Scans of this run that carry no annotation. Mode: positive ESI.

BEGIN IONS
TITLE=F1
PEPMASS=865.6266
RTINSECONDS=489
861.551 2
861.662 2
862.039 2
862.522 1
862.567 3
862.616 2
863.041 1
863.565 4
864.065 1
865.625 100
END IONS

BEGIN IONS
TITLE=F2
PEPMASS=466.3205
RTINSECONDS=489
145.092 6
152.115 6
191.104 7
232.128 7
267.273 6
381.360 6
463.354 10
464.362 6
464.426 7
466.319 100
END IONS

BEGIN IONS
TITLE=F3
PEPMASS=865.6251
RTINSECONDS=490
861.524 1
861.664 2
862.037 1
862.551 1
862.673 1
863.559 2
864.050 1
865.626 100
END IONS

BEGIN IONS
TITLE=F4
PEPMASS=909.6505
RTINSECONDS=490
133.085 3
309.278 4
311.287 3
905.567 4
906.550 5
906.591 6
907.551 6
907.598 7
907.647 6
909.651 100
END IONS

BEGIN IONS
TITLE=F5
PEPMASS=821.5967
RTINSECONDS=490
184.070 3
309.279 3
817.530 3
818.530 5
818.586 3
819.028 3
819.535 8
819.579 6
820.024 4
821.599 100
END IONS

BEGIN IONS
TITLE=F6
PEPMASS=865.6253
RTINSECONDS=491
311.292 1
861.666 1
862.012 1
862.061 1
862.555 1
862.636 2
863.549 3
863.624 3
864.057 2
865.624 100
END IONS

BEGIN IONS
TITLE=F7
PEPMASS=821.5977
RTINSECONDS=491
184.071 1
311.291 1
817.521 2
817.574 1
817.645 1
818.002 1
818.530 2
819.525 3
820.002 1
821.598 100
END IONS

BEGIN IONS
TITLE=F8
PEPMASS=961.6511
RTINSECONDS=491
215.130 4
423.359 7
489.358 9
491.366 12
677.362 4
822.604 4
957.643 13
958.621 9
959.628 10
961.648 100
END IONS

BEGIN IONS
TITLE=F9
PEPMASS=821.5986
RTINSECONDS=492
309.280 1
817.559 2
817.651 1
818.016 1
818.514 2
818.622 1
819.021 1
819.514 3
819.559 2
821.597 100
END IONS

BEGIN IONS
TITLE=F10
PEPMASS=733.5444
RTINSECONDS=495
249.104 1
309.278 1
311.301 1
543.364 1
729.959 1
730.463 2
730.961 2
731.473 16
731.969 3
733.544 100
END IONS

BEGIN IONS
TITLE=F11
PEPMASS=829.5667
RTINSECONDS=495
309.275 5
311.291 5
825.511 4
825.576 5
826.027 5
826.526 8
827.022 10
827.520 11
828.036 7
829.567 100
END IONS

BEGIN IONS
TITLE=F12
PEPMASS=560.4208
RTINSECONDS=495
99.078 23
115.111 73
117.091 100
173.152 70
175.130 54
233.172 31
557.380 33
557.443 25
558.392 29
558.428 23
END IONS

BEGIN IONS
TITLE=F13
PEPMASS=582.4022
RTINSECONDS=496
214.158 2
243.178 2
309.275 2
558.031 2
565.411 2
571.414 1
579.349 1
579.422 2
580.427 2
582.401 100
END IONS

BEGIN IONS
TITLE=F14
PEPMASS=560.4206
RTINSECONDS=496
101.094 14
108.083 14
115.109 53
117.088 100
173.151 29
175.132 56
176.134 10
233.175 20
291.214 18
557.441 13
END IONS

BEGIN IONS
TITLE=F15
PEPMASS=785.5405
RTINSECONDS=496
184.070 3
199.133 2
309.277 3
312.295 2
781.499 3
782.491 5
782.992 4
783.529 5
783.555 5
785.539 100
END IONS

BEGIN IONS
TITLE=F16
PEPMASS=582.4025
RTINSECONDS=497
89.057 2
173.154 2
194.129 1
214.153 2
579.392 2
579.419 2
579.475 1
579.918 2
580.433 2
582.403 100
END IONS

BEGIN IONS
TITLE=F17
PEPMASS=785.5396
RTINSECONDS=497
184.070 6
311.293 5
781.520 7
782.004 7
782.519 10
783.002 9
783.508 10
783.534 13
783.993 5
785.540 100
END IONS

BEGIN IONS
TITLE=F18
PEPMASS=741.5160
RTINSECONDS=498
213.110 2
737.474 2
737.567 2
737.978 3
738.471 3
739.004 3
739.488 5
739.544 7
739.974 3
741.513 100
END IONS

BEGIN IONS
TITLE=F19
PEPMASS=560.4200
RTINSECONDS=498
115.112 35
117.090 39
166.125 7
173.152 9
175.132 14
215.192 7
233.176 8
557.438 100
558.380 11
558.443 48
END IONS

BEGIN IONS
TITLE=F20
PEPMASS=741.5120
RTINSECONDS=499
311.294 10
660.424 7
737.517 6
737.989 5
738.474 15
738.957 8
739.473 22
739.534 20
739.974 13
741.513 100
END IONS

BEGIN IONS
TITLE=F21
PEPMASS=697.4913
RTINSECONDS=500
175.145 3
309.279 4
311.294 3
693.953 3
694.435 6
694.544 3
694.941 3
695.452 6
695.953 4
697.487 100
END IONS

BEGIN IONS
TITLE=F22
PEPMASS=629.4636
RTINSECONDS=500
187.133 4
293.183 4
309.272 7
311.290 6
625.903 8
626.471 7
626.911 4
627.461 6
627.774 4
629.461 100
END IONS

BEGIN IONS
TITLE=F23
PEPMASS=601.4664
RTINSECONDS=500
85.099 3
175.154 3
185.133 3
211.098 5
580.511 7
598.424 5
599.431 10
599.538 5
599.894 4
601.466 100
END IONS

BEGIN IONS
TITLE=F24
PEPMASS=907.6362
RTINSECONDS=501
267.189 6
283.264 5
309.278 5
882.023 5
903.591 11
904.069 6
904.593 8
905.081 5
905.609 21
907.637 100
END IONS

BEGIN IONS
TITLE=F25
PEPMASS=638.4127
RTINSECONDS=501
89.061 12
171.138 14
184.077 13
309.282 19
311.296 21
423.357 12
635.445 67
635.518 12
636.437 24
638.408 100
END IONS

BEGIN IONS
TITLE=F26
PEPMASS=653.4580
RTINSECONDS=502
339.325 8
399.236 19
483.363 11
637.471 13
650.422 10
650.470 9
651.415 17
651.451 23
651.531 8
653.459 100
END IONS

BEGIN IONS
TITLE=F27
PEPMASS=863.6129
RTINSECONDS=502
189.131 4
283.265 3
309.278 4
325.267 6
859.589 8
860.068 3
860.550 8
861.037 4
861.552 10
863.610 100
END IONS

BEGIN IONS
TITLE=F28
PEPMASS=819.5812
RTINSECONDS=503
184.074 6
815.557 8
816.047 7
816.523 4
816.565 6
816.630 4
817.534 8
817.581 8
818.021 4
819.581 100
END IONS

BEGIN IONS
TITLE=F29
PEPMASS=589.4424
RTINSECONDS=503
115.110 35
117.090 34
173.152 20
175.132 19
233.170 12
311.292 13
411.380 15
586.438 20
587.416 29
589.443 100
END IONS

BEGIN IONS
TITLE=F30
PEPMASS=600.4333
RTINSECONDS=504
81.028 92
115.110 72
117.088 24
173.152 100
185.134 79
214.154 87
231.197 41
243.175 24
272.197 36
411.362 27
END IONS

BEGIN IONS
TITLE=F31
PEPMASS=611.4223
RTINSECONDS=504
117.094 2
175.131 4
180.865 2
317.244 2
330.743 3
485.353 2
608.411 6
608.494 3
609.440 12
611.424 100
END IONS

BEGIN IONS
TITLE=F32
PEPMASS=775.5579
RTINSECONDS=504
133.086 2
199.127 2
311.291 3
771.517 4
772.009 5
772.511 5
773.002 2
773.526 10
774.008 2
775.556 100
END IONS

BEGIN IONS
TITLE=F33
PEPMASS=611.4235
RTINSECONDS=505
81.067 1
115.109 2
117.091 1
309.289 1
483.373 1
485.340 2
608.948 2
609.386 1
609.448 5
611.423 100
END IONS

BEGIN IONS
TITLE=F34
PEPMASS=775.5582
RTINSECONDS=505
261.149 3
309.279 5
771.510 8
771.605 4
772.029 8
772.531 7
772.978 2
773.538 11
774.006 3
775.554 100
END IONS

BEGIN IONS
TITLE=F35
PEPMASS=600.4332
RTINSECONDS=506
81.029 48
115.110 65
117.089 33
173.153 90
185.133 65
214.155 100
231.197 30
233.175 15
243.176 53
272.197 17
END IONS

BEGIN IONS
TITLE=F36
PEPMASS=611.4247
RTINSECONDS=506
173.153 3
185.132 2
214.163 1
423.360 3
485.349 3
608.947 2
609.377 2
609.414 4
609.444 2
611.423 100
END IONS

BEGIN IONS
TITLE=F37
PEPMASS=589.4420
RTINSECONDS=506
99.078 10
101.095 9
115.110 51
116.116 8
117.089 56
173.152 36
175.133 61
233.173 23
291.213 14
589.441 100
END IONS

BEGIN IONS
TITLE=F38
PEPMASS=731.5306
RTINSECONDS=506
309.280 3
471.258 1
728.454 3
728.498 1
728.988 1
729.521 4
729.558 5
729.834 1
729.947 1
731.529 100
END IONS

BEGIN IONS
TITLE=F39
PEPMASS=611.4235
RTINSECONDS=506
115.112 1
330.238 1
411.362 1
423.363 2
485.348 1
608.426 1
608.896 1
608.952 3
609.440 4
611.425 100
END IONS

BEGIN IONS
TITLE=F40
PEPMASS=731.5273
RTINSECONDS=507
133.068 4
215.127 3
309.282 4
727.533 3
727.995 4
728.457 4
728.501 3
729.506 14
729.970 6
731.526 100
END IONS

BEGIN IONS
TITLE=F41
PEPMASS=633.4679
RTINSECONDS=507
115.115 2
117.086 2
211.091 2
309.281 2
311.294 3
631.334 2
631.439 5
631.501 3
631.921 2
633.471 100
END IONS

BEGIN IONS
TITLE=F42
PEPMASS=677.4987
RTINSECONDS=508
163.114 4
283.267 5
309.275 5
311.297 4
551.352 3
673.941 5
674.457 10
674.524 4
675.454 7
677.496 100
END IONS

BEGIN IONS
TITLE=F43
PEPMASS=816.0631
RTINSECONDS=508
89.058 5
184.071 17
733.985 6
812.029 10
812.540 22
813.046 6
813.558 15
814.016 11
814.555 21
816.064 100
END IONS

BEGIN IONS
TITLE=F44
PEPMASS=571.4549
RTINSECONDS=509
79.051 4
161.142 4
317.171 29
423.361 6
442.326 4
535.469 6
568.892 5
569.398 9
569.457 9
571.452 100
END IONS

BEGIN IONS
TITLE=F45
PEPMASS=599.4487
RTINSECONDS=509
81.030 3
115.108 6
117.092 2
173.152 4
185.135 5
214.155 7
231.195 4
243.180 3
597.434 3
599.450 100
END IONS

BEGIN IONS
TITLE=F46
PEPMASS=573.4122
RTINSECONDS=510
173.153 10
310.278 8
317.171 100
318.176 22
319.178 9
339.329 12
570.399 9
570.443 13
571.450 58
573.419 83
END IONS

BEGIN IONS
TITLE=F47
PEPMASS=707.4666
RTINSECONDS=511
97.061 10
201.161 10
377.326 9
453.241 9
703.490 21
704.462 10
704.521 16
705.494 55
705.955 18
707.471 100
END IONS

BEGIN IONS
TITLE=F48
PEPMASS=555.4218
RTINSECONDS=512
89.061 5
109.101 5
115.077 5
126.073 4
187.131 4
405.217 4
486.395 4
552.369 10
553.422 7
555.424 100
END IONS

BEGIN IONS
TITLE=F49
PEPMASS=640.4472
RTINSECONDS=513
173.154 4
272.193 4
479.332 4
637.380 7
637.458 10
637.956 4
638.394 3
638.432 3
638.494 5
640.444 100
END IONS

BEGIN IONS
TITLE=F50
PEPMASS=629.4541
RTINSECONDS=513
81.030 36
115.111 53
173.153 64
185.132 34
214.154 100
243.176 64
272.199 19
429.281 15
626.415 19
626.467 17
END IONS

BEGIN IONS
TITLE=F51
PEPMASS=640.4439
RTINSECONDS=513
173.154 3
214.155 4
311.303 3
636.925 3
637.393 2
637.481 3
637.950 3
638.479 5
638.877 3
640.444 100
END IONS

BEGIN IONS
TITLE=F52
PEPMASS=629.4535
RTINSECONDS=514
81.029 68
115.111 73
117.088 21
173.153 75
185.134 100
214.154 97
231.196 30
243.175 60
272.196 21
626.422 21
END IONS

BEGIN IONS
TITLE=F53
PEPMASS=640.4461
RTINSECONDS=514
81.028 2
117.087 1
214.151 2
329.210 1
637.442 2
637.467 2
637.968 3
638.399 1
638.460 2
640.446 100
END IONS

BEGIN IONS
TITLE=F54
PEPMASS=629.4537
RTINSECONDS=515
81.028 25
115.110 53
117.090 19
173.152 68
185.134 61
214.155 100
231.195 21
243.177 38
272.196 20
301.216 16
END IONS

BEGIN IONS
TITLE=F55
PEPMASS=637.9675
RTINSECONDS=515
173.151 74
185.133 43
197.116 26
214.154 47
243.176 49
634.416 47
634.465 40
635.435 63
635.467 67
637.961 100
END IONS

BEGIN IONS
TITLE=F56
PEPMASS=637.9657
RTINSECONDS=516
101.092 30
115.110 43
214.157 77
231.196 36
243.178 27
272.193 22
634.443 28
635.428 100
636.440 30
637.967 65
END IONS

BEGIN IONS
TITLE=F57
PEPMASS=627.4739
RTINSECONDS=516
81.029 32
115.110 79
117.088 26
173.152 70
185.134 75
214.154 100
231.195 44
243.176 31
272.199 29
624.032 38
END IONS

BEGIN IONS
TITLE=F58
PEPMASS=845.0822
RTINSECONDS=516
184.072 8
311.290 10
841.594 18
841.635 12
842.044 9
842.569 9
842.614 14
843.097 7
843.565 20
845.084 100
END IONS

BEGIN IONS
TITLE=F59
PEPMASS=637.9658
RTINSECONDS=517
115.111 41
173.154 44
214.156 50
243.173 37
272.199 34
635.419 63
635.483 53
636.420 34
636.452 39
637.967 100
END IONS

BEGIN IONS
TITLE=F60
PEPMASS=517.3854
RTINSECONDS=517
137.091 8
147.088 6
217.108 7
233.080 14
233.113 43
233.178 7
235.128 19
311.295 8
514.311 6
517.383 100
END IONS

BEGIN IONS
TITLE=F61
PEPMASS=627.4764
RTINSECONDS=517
81.029 54
115.110 70
117.088 31
173.152 82
185.134 68
214.154 100
231.195 21
243.178 34
272.199 22
624.036 47
END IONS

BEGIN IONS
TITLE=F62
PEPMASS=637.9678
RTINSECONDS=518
173.152 45
185.139 23
214.154 55
289.226 21
330.240 23
634.426 22
635.420 100
636.382 21
636.426 54
637.966 75
END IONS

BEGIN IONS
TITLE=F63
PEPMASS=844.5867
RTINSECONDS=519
215.128 4
283.262 4
309.288 4
841.565 14
842.104 8
842.541 7
842.596 13
842.640 6
843.067 4
844.580 100
END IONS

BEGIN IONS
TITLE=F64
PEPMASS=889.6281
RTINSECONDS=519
109.097 6
227.203 9
689.440 6
806.017 5
885.679 12
886.078 4
886.587 13
887.636 8
888.078 6
889.622 100
END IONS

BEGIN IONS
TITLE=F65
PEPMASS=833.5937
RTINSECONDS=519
117.090 85
175.132 100
186.126 52
273.186 62
829.578 39
830.049 45
830.560 53
831.064 53
831.544 68
832.050 38
END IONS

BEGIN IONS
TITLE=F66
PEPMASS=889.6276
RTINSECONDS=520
309.282 9
475.252 6
476.262 7
802.534 6
844.075 5
885.612 10
885.657 5
886.603 12
887.587 14
889.627 100
END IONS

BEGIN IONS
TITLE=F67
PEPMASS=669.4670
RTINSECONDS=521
311.290 15
396.256 14
666.444 14
666.492 18
666.984 15
667.435 22
667.491 28
667.532 27
667.955 13
669.464 100
END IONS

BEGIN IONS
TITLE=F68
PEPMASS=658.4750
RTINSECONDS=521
81.030 60
115.111 58
117.088 52
173.150 56
185.131 43
214.156 65
272.198 61
655.426 100
655.494 81
656.504 41
END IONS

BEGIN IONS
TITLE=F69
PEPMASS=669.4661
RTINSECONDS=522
195.104 5
302.159 4
411.357 5
666.449 15
666.975 6
667.367 5
667.471 13
667.560 8
667.943 6
669.469 100
END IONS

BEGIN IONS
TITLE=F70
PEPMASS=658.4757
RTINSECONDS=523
81.029 52
115.110 76
117.090 40
173.152 100
174.156 31
185.136 45
214.155 68
231.195 41
243.177 55
272.200 44
END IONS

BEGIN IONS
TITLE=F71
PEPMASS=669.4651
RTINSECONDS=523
115.109 4
311.293 3
385.237 2
417.234 3
537.312 2
666.435 6
666.995 4
667.492 8
667.960 2
669.468 100
END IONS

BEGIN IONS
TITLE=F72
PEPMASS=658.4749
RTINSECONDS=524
81.029 16
115.109 39
117.088 16
173.153 40
185.134 50
214.155 100
231.197 16
233.174 12
243.176 28
272.195 18
END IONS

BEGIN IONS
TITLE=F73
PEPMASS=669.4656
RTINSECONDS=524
173.151 1
175.135 2
243.174 2
582.139 1
658.453 2
666.448 2
666.928 2
666.993 3
667.490 4
669.467 100
END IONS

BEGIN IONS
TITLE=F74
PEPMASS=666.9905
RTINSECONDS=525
117.086 18
175.136 21
185.132 29
214.153 20
243.175 38
272.696 19
663.470 20
664.459 31
665.434 89
666.987 100
END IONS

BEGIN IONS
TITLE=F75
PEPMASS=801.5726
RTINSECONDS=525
184.073 5
283.260 5
309.276 4
797.517 6
797.584 6
798.477 5
798.592 4
799.533 16
799.590 11
801.573 100
END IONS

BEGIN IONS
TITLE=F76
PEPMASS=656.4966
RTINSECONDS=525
81.028 51
101.094 27
115.110 63
173.153 100
185.134 72
214.155 100
231.194 33
233.175 23
243.177 58
272.197 37
END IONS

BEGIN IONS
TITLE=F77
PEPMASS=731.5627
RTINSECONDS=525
200.134 7
309.279 6
311.301 7
489.327 7
727.513 8
728.536 13
728.988 8
729.546 25
729.968 12
731.567 100
END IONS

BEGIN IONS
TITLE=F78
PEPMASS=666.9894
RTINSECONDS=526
115.111 79
173.151 60
214.154 62
243.177 54
429.280 44
663.451 42
663.489 52
664.442 37
665.436 93
666.988 100
END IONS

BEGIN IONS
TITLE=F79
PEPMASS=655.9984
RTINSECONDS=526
81.029 33
115.110 69
117.089 31
173.153 82
185.133 67
214.154 100
231.195 22
243.176 68
272.199 31
411.362 23
END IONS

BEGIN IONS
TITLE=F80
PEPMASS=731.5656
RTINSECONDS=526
133.078 3
171.114 6
271.113 4
271.164 4
307.266 4
587.365 4
728.547 8
729.481 7
729.554 22
731.563 100
END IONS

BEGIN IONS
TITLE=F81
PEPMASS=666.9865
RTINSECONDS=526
115.110 25
185.132 21
214.152 46
243.178 29
301.216 23
633.100 22
658.471 21
664.469 29
665.421 34
666.986 100
END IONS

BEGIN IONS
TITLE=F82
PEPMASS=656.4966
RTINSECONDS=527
81.029 43
115.111 64
117.090 46
173.153 100
185.134 76
214.155 100
231.200 23
243.176 61
272.197 29
301.216 24
END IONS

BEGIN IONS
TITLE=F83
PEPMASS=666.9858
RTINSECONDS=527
101.097 19
115.109 33
173.151 35
214.155 32
243.176 31
272.201 21
663.462 27
664.486 19
665.439 70
666.988 100
END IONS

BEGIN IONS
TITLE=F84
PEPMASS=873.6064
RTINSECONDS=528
127.076 6
854.549 6
869.568 13
869.612 13
870.072 20
870.577 17
871.079 7
871.613 51
872.053 9
873.607 100
END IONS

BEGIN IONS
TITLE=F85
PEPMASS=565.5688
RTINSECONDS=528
175.135 11
281.292 16
282.277 100
283.277 28
299.310 26
309.330 26
310.306 84
327.335 51
563.427 17
565.566 80
END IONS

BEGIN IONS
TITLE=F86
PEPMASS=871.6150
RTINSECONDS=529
101.057 10
184.073 20
867.536 10
867.596 11
868.072 12
868.558 31
869.568 46
869.639 12
870.075 61
871.620 100
END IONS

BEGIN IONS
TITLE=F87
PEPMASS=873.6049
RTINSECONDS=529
309.278 10
791.027 8
869.583 16
870.078 14
870.140 9
870.578 21
870.635 8
871.621 35
872.084 11
873.605 100
END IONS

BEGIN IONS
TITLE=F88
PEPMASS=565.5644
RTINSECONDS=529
108.086 8
117.092 9
282.279 59
283.279 23
299.302 14
309.327 11
310.309 79
311.318 20
327.340 10
565.569 100
END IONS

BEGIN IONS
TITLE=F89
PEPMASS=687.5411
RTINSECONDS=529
117.091 6
173.153 10
175.135 7
634.412 6
684.502 13
684.976 8
685.444 15
685.493 25
685.527 35
687.537 100
END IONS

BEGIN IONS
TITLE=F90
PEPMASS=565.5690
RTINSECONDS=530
137.099 9
282.280 60
283.281 18
299.305 23
309.327 14
310.309 62
311.322 9
327.338 19
563.367 12
565.567 100
END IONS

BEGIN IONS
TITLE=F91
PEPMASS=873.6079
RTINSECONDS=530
309.279 9
791.027 6
869.543 8
869.600 5
870.073 19
870.584 7
870.621 9
871.118 9
871.626 15
873.604 100
END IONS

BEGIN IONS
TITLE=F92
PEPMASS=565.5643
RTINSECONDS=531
117.094 8
281.295 21
282.279 72
283.281 23
309.326 16
310.313 61
311.315 17
327.340 9
563.355 8
565.567 100
END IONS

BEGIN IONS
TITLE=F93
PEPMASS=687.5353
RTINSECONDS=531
117.085 4
173.151 3
185.135 4
214.153 6
269.212 3
684.470 7
685.435 3
685.530 23
685.587 4
687.538 100
END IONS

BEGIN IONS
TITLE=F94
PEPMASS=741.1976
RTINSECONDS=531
262.245 42
299.064 53
309.278 34
429.087 29
724.581 30
737.487 100
737.991 66
738.495 96
739.477 40
739.524 38
END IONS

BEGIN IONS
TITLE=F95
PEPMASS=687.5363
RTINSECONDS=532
173.154 5
185.132 7
214.155 14
270.224 4
272.194 6
307.264 7
684.510 5
685.453 9
685.519 35
687.539 100
END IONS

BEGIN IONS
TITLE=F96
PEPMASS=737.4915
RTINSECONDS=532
262.255 45
299.064 29
307.262 21
309.279 39
724.572 13
734.504 46
735.001 60
735.455 14
735.498 27
737.493 100
END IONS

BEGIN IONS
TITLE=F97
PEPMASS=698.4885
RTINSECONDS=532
109.100 3
117.092 3
307.260 5
695.463 7
695.574 3
695.977 3
696.025 3
696.456 7
696.513 5
698.487 100
END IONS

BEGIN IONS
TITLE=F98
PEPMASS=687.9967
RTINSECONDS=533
81.030 28
115.109 35
173.157 41
185.138 23
214.154 54
272.699 24
307.259 34
330.241 37
685.517 100
686.438 22
END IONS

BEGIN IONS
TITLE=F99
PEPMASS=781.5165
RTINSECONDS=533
108.084 11
307.251 12
309.279 23
310.281 11
323.257 12
698.992 14
778.597 13
778.618 13
779.546 23
781.518 100
END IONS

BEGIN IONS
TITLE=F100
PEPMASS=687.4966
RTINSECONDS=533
81.028 29
99.078 20
115.111 76
173.154 75
185.134 73
214.154 100
231.197 25
243.176 47
272.200 19
685.520 52
END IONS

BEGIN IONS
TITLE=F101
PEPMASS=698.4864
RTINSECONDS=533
115.110 2
233.169 2
243.166 2
309.277 5
688.510 2
695.461 4
695.518 2
696.013 5
696.517 6
698.488 100
END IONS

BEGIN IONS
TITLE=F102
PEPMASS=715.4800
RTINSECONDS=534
178.114 11
309.283 31
310.289 16
369.233 11
600.343 11
712.469 27
712.551 22
713.495 40
713.552 36
715.483 100
END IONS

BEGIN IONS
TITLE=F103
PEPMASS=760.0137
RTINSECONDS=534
157.089 13
183.100 15
309.279 37
310.283 27
756.544 17
757.531 41
757.998 15
758.461 13
758.508 56
760.009 100
END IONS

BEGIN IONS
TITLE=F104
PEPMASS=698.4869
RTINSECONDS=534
115.109 2
272.198 2
301.217 2
695.445 2
695.483 1
695.544 2
695.957 2
696.006 4
696.517 7
698.487 100
END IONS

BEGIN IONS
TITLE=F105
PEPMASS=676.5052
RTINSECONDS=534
101.094 21
115.111 77
117.089 100
173.152 83
174.146 17
175.132 93
176.136 28
233.175 44
673.459 25
674.457 25
END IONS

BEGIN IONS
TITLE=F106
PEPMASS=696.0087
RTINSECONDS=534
81.027 16
115.110 21
214.156 16
243.183 25
692.442 22
692.984 16
693.466 100
693.973 71
694.462 40
696.008 35
END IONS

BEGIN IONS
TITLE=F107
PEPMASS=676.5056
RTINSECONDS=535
115.073 20
115.109 60
117.089 100
173.152 56
174.155 16
175.132 62
176.134 12
233.175 44
291.219 20
673.453 14
END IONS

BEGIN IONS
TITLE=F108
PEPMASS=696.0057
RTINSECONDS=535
101.092 11
115.112 17
173.149 18
243.174 18
309.284 23
692.537 15
693.471 66
693.967 100
694.470 37
696.012 61
END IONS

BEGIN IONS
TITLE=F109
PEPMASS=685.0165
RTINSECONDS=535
81.029 44
115.109 53
117.090 46
173.153 74
185.135 65
214.155 100
231.196 19
233.176 20
243.177 39
272.195 33
END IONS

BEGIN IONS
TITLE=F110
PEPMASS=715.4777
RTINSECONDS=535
265.255 10
291.227 10
307.265 27
309.279 25
712.533 12
712.988 12
713.470 17
713.511 16
713.965 10
715.482 100
END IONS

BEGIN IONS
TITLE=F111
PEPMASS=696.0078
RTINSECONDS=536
117.088 17
173.153 34
185.135 19
214.154 19
243.175 20
307.266 17
693.468 100
693.962 81
694.472 39
696.012 90
END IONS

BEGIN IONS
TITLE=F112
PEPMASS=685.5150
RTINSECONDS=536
81.029 28
115.109 79
117.087 16
173.152 91
185.135 76
214.155 100
231.196 29
243.177 49
272.195 27
301.215 15
END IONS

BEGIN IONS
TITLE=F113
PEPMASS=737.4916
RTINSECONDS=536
307.265 15
309.277 11
310.284 6
323.258 6
411.370 7
734.479 11
734.998 7
735.473 7
735.519 10
737.491 100
END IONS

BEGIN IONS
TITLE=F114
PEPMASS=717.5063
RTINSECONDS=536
101.095 7
173.151 13
309.279 11
336.305 8
714.479 17
714.533 22
714.968 17
715.479 100
715.525 51
715.982 94
END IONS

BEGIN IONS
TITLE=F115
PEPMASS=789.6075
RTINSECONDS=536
89.058 6
309.276 8
623.470 9
786.567 9
786.622 6
787.017 8
787.504 8
787.585 27
787.994 7
789.605 100
END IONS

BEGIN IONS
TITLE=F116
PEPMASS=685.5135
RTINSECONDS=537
81.027 28
115.110 74
117.091 28
173.152 70
185.135 42
214.154 100
231.194 25
243.176 45
272.196 39
301.215 20
END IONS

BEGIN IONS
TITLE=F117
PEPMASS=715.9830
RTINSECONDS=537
109.099 28
115.108 37
173.150 57
243.170 36
309.276 60
429.282 30
712.493 46
713.517 76
714.464 74
715.976 100
END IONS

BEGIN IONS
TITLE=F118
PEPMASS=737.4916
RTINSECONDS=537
279.238 9
283.262 11
307.265 10
309.278 29
734.498 15
734.550 10
734.994 19
735.467 14
735.511 32
737.489 100
END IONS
